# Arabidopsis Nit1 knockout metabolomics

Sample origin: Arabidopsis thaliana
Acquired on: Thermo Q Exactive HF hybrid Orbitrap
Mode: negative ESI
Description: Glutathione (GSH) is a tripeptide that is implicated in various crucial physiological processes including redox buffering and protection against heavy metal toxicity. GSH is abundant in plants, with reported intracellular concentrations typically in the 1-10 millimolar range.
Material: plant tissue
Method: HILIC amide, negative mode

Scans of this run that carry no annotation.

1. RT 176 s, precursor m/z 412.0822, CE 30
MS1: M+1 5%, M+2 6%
strong (>30%): 61.987
medium (5-30%): 187.033
weak (<5%): 160.022 349.087

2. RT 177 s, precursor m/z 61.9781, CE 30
strong (>30%): 61.987

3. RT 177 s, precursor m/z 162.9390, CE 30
strong (>30%): 61.987
medium (5-30%): 116.920

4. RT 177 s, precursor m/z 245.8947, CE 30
strong (>30%): 61.987 199.901 245.895
weak (<5%): 153.909

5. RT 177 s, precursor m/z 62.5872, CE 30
strong (>30%): 61.987
weak (<5%): 62.984 62.991

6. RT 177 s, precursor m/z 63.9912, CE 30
strong (>30%): 63.991

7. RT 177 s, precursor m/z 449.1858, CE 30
strong (>30%): 61.987
weak (<5%): 62.984

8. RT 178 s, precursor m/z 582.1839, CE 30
strong (>30%): 61.987

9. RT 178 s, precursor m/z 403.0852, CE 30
strong (>30%): 61.987

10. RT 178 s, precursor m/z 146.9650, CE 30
strong (>30%): 61.987

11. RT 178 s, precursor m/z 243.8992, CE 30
strong (>30%): 61.987 197.906 243.899
weak (<5%): 151.913 215.920

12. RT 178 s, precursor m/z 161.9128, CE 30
strong (>30%): 115.920 161.913
medium (5-30%): 61.987
